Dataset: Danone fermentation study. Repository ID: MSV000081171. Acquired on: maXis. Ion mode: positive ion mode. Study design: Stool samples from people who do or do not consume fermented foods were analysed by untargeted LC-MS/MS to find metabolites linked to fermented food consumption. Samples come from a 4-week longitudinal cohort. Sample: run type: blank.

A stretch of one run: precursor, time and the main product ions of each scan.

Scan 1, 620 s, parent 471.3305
169.1657; 45
217.0797; 45
243.0854; 42
256.2682; 47
267.1667; 52
337.1136; 150
338.1068; 55
406.9925; 40
469.3849; 42
471.3312; 1000

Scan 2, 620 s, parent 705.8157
117.0886; 127
215.1315; 68
337.1020; 87
365.0886; 69
365.1370; 1000
366.1367; 285
439.1987; 86
686.8076; 94
687.1501; 84
703.8096; 82

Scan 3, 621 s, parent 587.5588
97.0986; 682
175.1298; 841
190.8978; 727
227.0948; 773
379.0031; 773
383.2855; 1000
518.9623; 955
584.5208; 864
585.4208; 773
585.5167; 705

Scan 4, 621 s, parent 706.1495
90.9767; 81
99.0808; 104
175.1338; 112
365.1350; 1000
366.1354; 115
686.7961; 141
687.4724; 164
704.1666; 96
704.4788; 269
706.1530; 521

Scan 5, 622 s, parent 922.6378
257.9342; 67
453.9533; 244
545.9656; 127
565.9629; 137
677.9813; 141
789.9935; 323
918.9548; 100
919.6588; 121
920.6572; 191
922.6364; 1000

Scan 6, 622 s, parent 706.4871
200.1235; 152
305.8747; 141
365.1346; 1000
366.1270; 258
687.1328; 159
704.4706; 134
704.4988; 174
704.8484; 156
704.9730; 240
706.4811; 875

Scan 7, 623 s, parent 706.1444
99.0819; 95
305.8725; 116
345.2389; 106
365.1361; 1000
366.1388; 175
687.1494; 105
703.8248; 91
704.1424; 113
704.4849; 297
706.1480; 559

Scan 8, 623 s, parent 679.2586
337.1034; 319
338.1055; 110
365.1364; 1000
366.1373; 108
439.2014; 147
495.2646; 108
551.3356; 120
663.4583; 309
664.4541; 163
677.4108; 269

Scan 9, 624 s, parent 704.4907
157.1232; 113
239.0847; 117
365.1352; 1000
366.1388; 174
409.7690; 113
579.9781; 113
663.4576; 134
700.9731; 134
701.1255; 115
702.6569; 113

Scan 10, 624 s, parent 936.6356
233.1952; 124
337.1234; 81
932.1296; 126
932.1847; 106
932.6216; 147
932.6699; 194
933.1572; 126
934.1816; 205
934.6518; 409
936.6368; 1000

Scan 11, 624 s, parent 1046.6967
87.0443; 144
301.1862; 81
316.2063; 141
323.1695; 95
959.6296; 84
1018.1904; 107
1023.6896; 93
1044.2142; 160
1044.7329; 248
1046.7024; 1000

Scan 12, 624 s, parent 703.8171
117.0908; 164
186.1215; 131
200.1203; 197
226.9504; 112
365.1358; 1000
487.3207; 106
690.8034; 131
699.9787; 199
700.4203; 104
703.8146; 257

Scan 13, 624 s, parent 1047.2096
960.1321; 40
973.6435; 38
1018.7151; 48
1019.7176; 51
1023.9597; 45
1044.2302; 82
1044.7231; 156
1045.2330; 208
1045.6704; 45
1047.2058; 1000

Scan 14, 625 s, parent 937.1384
157.1214; 112
273.0970; 95
295.1850; 110
903.1194; 100
913.6274; 112
914.1454; 165
934.1533; 382
934.6597; 425
935.1642; 145
937.1411; 1000

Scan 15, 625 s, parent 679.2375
337.1044; 436
338.1084; 92
365.1353; 1000
366.1391; 108
367.1390; 91
495.2678; 194
551.3335; 93
663.4551; 277
664.4589; 99
677.4073; 346

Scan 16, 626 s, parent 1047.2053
87.0426; 53
233.1717; 67
559.5054; 33
1017.6767; 37
1024.2039; 83
1044.2268; 154
1044.7367; 182
1045.2246; 133
1045.6217; 33
1047.2058; 1000

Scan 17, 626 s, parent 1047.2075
81.0300; 50
87.0419; 146
175.1317; 47
200.1238; 111
1023.6765; 59
1024.2034; 74
1044.2385; 122
1044.7236; 247
1045.2295; 235
1047.2062; 1000

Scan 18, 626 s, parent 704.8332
87.0436; 212
115.0745; 191
117.0906; 146
175.1323; 199
186.1239; 197
273.1887; 218
365.1384; 1000
366.1410; 189
702.4952; 142
704.8314; 337

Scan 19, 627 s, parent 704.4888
81.0301; 220
87.0439; 525
117.0907; 362
145.0850; 183
175.1322; 181
186.1193; 163
365.1358; 1000
702.5088; 158
702.8463; 156
704.4885; 576

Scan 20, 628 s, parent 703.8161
81.0315; 371
87.0432; 510
117.0903; 809
186.1231; 274
229.1379; 382
365.1317; 576
699.9752; 285
700.4755; 396
702.1575; 363
703.8175; 1000

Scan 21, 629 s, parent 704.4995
81.0318; 374
87.0439; 628
117.0902; 408
200.1264; 219
215.1446; 191
233.1762; 198
295.8651; 137
365.1350; 1000
702.8404; 178
704.4912; 615

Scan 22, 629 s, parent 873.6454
87.0445; 59
207.1267; 54
337.1098; 49
559.5167; 1000
560.5216; 394
561.5219; 96
870.1021; 77
870.5865; 107
871.1306; 48
871.6250; 68

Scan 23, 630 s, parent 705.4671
81.0313; 73
87.0437; 289
117.0919; 91
186.1219; 65
244.1647; 74
287.1876; 63
365.1370; 384
366.1372; 70
703.8129; 300
705.4695; 1000

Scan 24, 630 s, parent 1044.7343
87.0437; 806
117.0918; 186
203.1251; 243
621.4198; 181
1023.7112; 238
1024.1995; 183
1024.7036; 306
1041.7366; 212
1042.2458; 259
1044.7354; 1000

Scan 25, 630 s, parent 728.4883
685.3557; 54
685.4357; 1000
686.4418; 509
687.4391; 141
705.8082; 50
706.1442; 58
725.1449; 67
725.4854; 128
725.8370; 119
728.4958; 324

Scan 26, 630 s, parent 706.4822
81.0310; 44
87.0443; 55
117.0892; 37
175.1351; 41
365.1366; 209
703.8200; 48
704.1489; 81
704.4866; 119
704.8210; 95
706.4825; 1000

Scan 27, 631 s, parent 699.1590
81.0317; 820
87.0456; 1000
115.0747; 553
175.1360; 393
215.1440; 787
233.1803; 633
313.1963; 400
559.5172; 600
560.5090; 900
695.9995; 653

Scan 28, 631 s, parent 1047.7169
81.0322; 27
87.0420; 69
1023.6956; 32
1024.1965; 63
1044.2311; 217
1044.7233; 199
1045.2379; 254
1045.6624; 24
1045.7454; 140
1047.7181; 1000

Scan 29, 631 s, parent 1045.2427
81.0319; 414
87.0450; 1000
117.0920; 468
145.0872; 409
175.1333; 379
203.1284; 591
371.2414; 305
1024.2140; 438
1024.7123; 483
1045.2301; 975

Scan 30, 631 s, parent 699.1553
87.0455; 677
117.0900; 392
186.1232; 423
203.1236; 408
233.1762; 466
559.5145; 1000
560.5192; 619
696.4730; 413
696.8087; 381
697.5024; 577

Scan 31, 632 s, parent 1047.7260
87.0459; 101
997.6802; 34
1023.7177; 33
1024.2029; 33
1024.7000; 33
1044.2264; 151
1044.7274; 304
1045.2426; 338
1045.7385; 152
1047.7202; 1000

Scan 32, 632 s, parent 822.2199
447.2879; 154
560.5233; 235
685.4462; 151
760.6794; 143
818.5862; 401
819.6475; 184
819.8906; 379
820.2360; 449
820.5679; 599
822.2219; 1000

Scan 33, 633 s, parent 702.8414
87.0431; 744
117.0896; 455
175.1328; 605
186.1236; 409
203.1306; 271
325.2196; 291
365.1409; 1000
699.4757; 965
699.9720; 383
700.4888; 415

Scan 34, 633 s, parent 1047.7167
87.0443; 130
117.0897; 61
1023.6981; 39
1044.2350; 97
1044.7321; 177
1045.0399; 30
1045.1343; 38
1045.2399; 164
1045.7302; 163
1047.7208; 1000

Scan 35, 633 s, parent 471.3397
101.0729; 318
177.0863; 295
185.0182; 364
337.1016; 1000
338.1154; 432
343.1358; 341
405.1383; 284
427.2990; 398
467.5257; 364
469.2450; 307

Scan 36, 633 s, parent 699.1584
81.0308; 339
87.0452; 743
117.0907; 1000
186.1303; 339
200.1244; 374
233.1712; 520
302.2092; 313
559.5293; 318
560.5203; 369
696.7920; 348

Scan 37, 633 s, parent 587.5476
117.0912; 35
150.9830; 35
233.1356; 39
281.8962; 39
317.3590; 39
337.1034; 67
344.8987; 37
456.3814; 38
584.3617; 48
587.5494; 1000

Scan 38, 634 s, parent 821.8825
87.0451; 307
203.1290; 121
371.9334; 106
475.3016; 102
476.3324; 93
685.4309; 108
706.1425; 99
819.9089; 417
820.2371; 351
821.8907; 1000

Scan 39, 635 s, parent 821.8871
87.0442; 83
435.2827; 54
735.4915; 69
786.0249; 63
792.5723; 54
817.8799; 101
818.5768; 105
819.9041; 147
820.2346; 529
821.8871; 1000

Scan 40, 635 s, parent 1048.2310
87.0452; 94
175.1329; 70
1023.7014; 58
1044.2355; 94
1044.7311; 89
1045.2455; 108
1045.7449; 133
1046.2068; 56
1046.7047; 599
1048.2295; 1000

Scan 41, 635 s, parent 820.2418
87.0401; 433
200.1203; 414
229.1446; 293
737.5012; 299
816.0680; 510
816.5601; 408
817.0830; 783
817.5550; 331
818.5814; 458
820.2350; 1000

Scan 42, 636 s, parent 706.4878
117.0910; 62
186.1241; 52
215.1477; 43
233.1725; 54
247.8313; 42
267.1772; 44
365.1358; 210
704.4932; 80
704.8330; 90
706.4870; 1000

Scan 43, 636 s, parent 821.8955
147.9921; 97
158.1845; 100
349.9102; 119
786.5338; 114
806.8868; 203
817.8564; 103
819.9041; 487
820.2341; 346
820.3710; 116
821.8865; 1000

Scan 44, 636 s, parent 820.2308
87.0443; 284
337.1041; 220
786.5254; 188
806.2216; 240
806.8837; 304
816.0582; 484
817.0665; 316
818.2416; 192
818.5693; 344
820.2310; 1000

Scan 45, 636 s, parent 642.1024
87.0417; 135
117.0889; 129
235.1581; 117
283.2601; 201
301.1582; 112
302.2036; 126
311.2910; 235
337.1103; 135
640.4127; 1000
642.1096; 688

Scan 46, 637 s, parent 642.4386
283.2568; 103
475.0012; 98
542.1647; 129
611.3748; 105
632.4388; 117
640.4140; 1000
640.6306; 108
640.8555; 100
640.9149; 545
642.4371; 840

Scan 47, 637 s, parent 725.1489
101.0944; 54
117.0911; 84
495.2778; 61
685.4373; 1000
686.4406; 641
687.4286; 132
706.1407; 64
706.4720; 53
709.4787; 45
725.1498; 287

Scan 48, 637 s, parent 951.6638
87.0461; 354
145.0860; 263
157.1188; 229
200.1208; 211
229.1486; 246
337.0943; 194
706.4148; 194
822.1827; 200
855.9089; 177
951.6623; 1000

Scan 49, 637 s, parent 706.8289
87.0436; 71
117.0906; 113
175.1331; 96
365.1360; 391
366.1418; 106
371.2437; 65
703.8148; 67
704.4932; 154
704.8245; 102
706.8192; 1000

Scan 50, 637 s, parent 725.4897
87.0446; 124
685.4381; 1000
686.4406; 339
687.4437; 137
688.4419; 55
706.1511; 100
706.4816; 70
723.1505; 71
723.4812; 104
725.4855; 435

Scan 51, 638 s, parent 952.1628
157.1308; 86
186.1223; 91
200.1214; 160
337.1122; 89
641.4579; 86
921.8369; 122
948.2377; 183
949.1756; 223
950.1930; 155
952.1546; 1000

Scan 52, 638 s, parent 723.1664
87.0416; 94
175.1329; 64
667.8013; 76
685.4378; 1000
686.4396; 338
720.0015; 71
720.4688; 90
721.4746; 78
721.5018; 104
723.1602; 91

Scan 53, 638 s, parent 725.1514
685.4342; 1000
686.4356; 551
687.4535; 79
706.1353; 81
706.5021; 70
706.8266; 67
721.5063; 84
723.1694; 63
723.4893; 186
725.1443; 565

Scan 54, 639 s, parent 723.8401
87.0448; 189
495.2899; 77
663.4545; 93
685.4338; 1000
686.4403; 393
687.4332; 93
720.4853; 83
720.8207; 83
721.5038; 148
723.8411; 114

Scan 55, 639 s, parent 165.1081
84.0444; 68
107.0631; 54
118.9635; 42
124.0872; 1000
125.0675; 148
126.0140; 38
129.9700; 44
148.0903; 188
149.0879; 46

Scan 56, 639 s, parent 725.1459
81.0309; 125
87.0452; 104
287.1872; 76
685.4335; 1000
686.4376; 662
687.4332; 135
721.8405; 89
723.1519; 139
723.5025; 208
725.1478; 792

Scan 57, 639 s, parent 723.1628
87.0433; 456
233.1662; 135
258.1667; 131
287.1873; 135
685.4346; 1000
686.4409; 369
720.4449; 124
720.5061; 124
721.5129; 269
723.1576; 390

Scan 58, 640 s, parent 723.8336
87.0436; 100
117.0920; 73
685.4364; 1000
686.4345; 427
687.4401; 88
692.3064; 60
720.1323; 63
721.5000; 216
721.8304; 71
723.8409; 173

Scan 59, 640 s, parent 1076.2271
87.0466; 84
287.6859; 41
417.2375; 46
944.6317; 45
1052.7195; 74
1068.4370; 41
1073.2444; 205
1073.7534; 216
1074.2405; 177
1076.2256; 1000

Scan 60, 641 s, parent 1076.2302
81.0328; 54
101.0951; 57
203.1214; 41
1047.7313; 56
1053.2168; 75
1053.7195; 48
1073.2585; 177
1073.7534; 242
1074.2584; 127
1076.2279; 1000
